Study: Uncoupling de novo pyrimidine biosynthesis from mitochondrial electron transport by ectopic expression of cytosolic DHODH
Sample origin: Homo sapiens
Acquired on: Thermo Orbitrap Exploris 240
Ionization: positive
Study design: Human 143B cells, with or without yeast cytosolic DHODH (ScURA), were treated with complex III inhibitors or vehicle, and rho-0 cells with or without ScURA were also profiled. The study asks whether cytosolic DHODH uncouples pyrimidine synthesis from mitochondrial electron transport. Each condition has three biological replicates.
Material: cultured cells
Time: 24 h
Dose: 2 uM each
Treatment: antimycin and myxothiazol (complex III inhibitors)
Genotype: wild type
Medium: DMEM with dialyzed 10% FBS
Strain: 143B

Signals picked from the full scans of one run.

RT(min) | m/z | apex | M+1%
14.76 | 702.751 | 5.5e5 | 25
14.76 | 618.769 | 4.9e5 | -
14.76 | 578.751 | 4.8e5 | -
14.76 | 496.766 | 4.4e5 | -
14.76 | 436.828 | 2.9e5 | -
14.76 | 594.725 | 2.6e5 | -
14.76 | 848.734 | 2.5e5 | -
14.76 | 446.768 | 2.3e5 | -
14.76 | 536.759 | 2.3e5 | -
14.76 | 740.707 | 2.0e5 | -
14.76 | 742.770 | 1.9e5 | -
14.76 | 700.689 | 1.5e5 | -
14.76 | 330.864 | 1.4e5 | -
14.76 | 683.772 | 1.4e5 | -
14.76 | 514.803 | 1.3e5 | -
14.76 | 808.715 | 1.2e5 | -
14.76 | 242.884 | 1.0e5 | -
14.76 | 720.724 | 8.3e4 | -
14.78 | 450.804 | 1.0e6 | -
14.78 | 596.787 | 8.2e5 | -
14.78 | 512.805 | 7.4e5 | -
14.78 | 328.866 | 7.3e5 | -
14.78 | 640.751 | 4.8e5 | -
14.78 | 430.794 | 4.8e5 | -
14.78 | 764.752 | 3.9e5 | -
14.78 | 616.706 | 3.9e5 | -
14.78 | 724.733 | 3.9e5 | -
14.78 | 368.820 | 3.8e5 | -
14.78 | 144.924 | 3.2e5 | -
14.78 | 718.725 | 3.2e5 | -
14.78 | 452.802 | 2.2e5 | -
14.78 | 678.707 | 2.1e5 | -
14.78 | 406.776 | 2.1e5 | -
14.78 | 474.784 | 2.1e5 | -
14.78 | 526.716 | 2.0e5 | -
14.78 | 536.785 | 1.7e5 | -
14.78 | 762.689 | 1.6e5 | -
14.78 | 474.849 | 1.4e5 | -
14.78 | 682.768 | 1.3e5 | -
14.78 | 783.730 | 1.3e5 | -
14.78 | 656.699 | 1.2e5 | -
14.78 | 155.154 | 1.2e5 | -
14.78 | 186.924 | 1.2e5 | -
14.78 | 802.707 | 1.1e5 | -
14.78 | 300.850 | 1.0e5 | -
14.78 | 756.681 | 9.4e4 | -
14.79 | 510.742 | 8.7e5 | -
14.79 | 240.886 | 5.5e5 | -
14.79 | 280.873 | 4.6e5 | -
14.79 | 488.760 | 4.5e5 | -
14.79 | 428.822 | 4.3e5 | -
14.79 | 344.840 | 3.4e5 | -
14.79 | 528.779 | 3.2e5 | -
14.79 | 550.735 | 3.1e5 | -
14.79 | 590.779 | 3.1e5 | -
14.79 | 512.740 | 2.5e5 | -
14.79 | 780.726 | 2.1e5 | -
14.79 | 576.803 | 1.7e5 | -
14.79 | 558.767 | 1.6e5 | -
14.79 | 430.820 | 1.5e5 | -
14.79 | 628.735 | 1.4e5 | -
14.79 | 364.855 | 1.3e5 | -
14.79 | 490.758 | 1.3e5 | -
14.79 | 614.759 | 1.2e5 | -
14.79 | 864.708 | 1.1e5 | -
14.79 | 796.700 | 1.1e5 | -
14.79 | 698.741 | 1.0e5 | -
14.79 | 566.709 | 1.0e5 | -
14.79 | 346.838 | 9.3e4 | -
14.79 | 778.663 | 8.5e4 | -
14.79 | 552.759 | 8.3e4 | -
14.79 | 530.777 | 7.7e4 | -
14.81 | 338.806 | 8.9e5 | -
14.81 | 80.954 | 8.4e5 | -
14.81 | 96.928 | 7.6e5 | -
14.81 | 444.770 | 7.1e5 | -
14.81 | 404.778 | 7.0e5 | -
14.81 | 574.805 | 6.4e5 | -
14.81 | 382.796 | 5.8e5 | -
14.81 | 218.866 | 4.8e5 | -
14.81 | 612.761 | 4.3e5 | -
14.81 | 634.743 | 3.7e5 | -
14.81 | 550.761 | 3.5e5 | -
14.81 | 340.804 | 2.9e5 | -
14.81 | 696.743 | 2.9e5 | -
14.81 | 572.743 | 2.7e5 | -
14.81 | 656.725 | 2.7e5 | -
14.81 | 160.898 | 2.1e5 | -
14.81 | 318.829 | 1.9e5 | -
14.81 | 164.898 | 1.7e5 | -
14.81 | 460.744 | 1.7e5 | -
14.81 | 244.884 | 1.5e5 | -
14.81 | 658.788 | 1.5e5 | -
14.81 | 712.717 | 1.3e5 | -
14.81 | 636.741 | 1.3e5 | -
14.81 | 260.858 | 1.2e5 | -
14.81 | 618.704 | 1.1e5 | -
14.81 | 818.681 | 1.0e5 | -
14.81 | 314.788 | 9.7e4 | -
14.81 | 574.741 | 9.5e4 | -
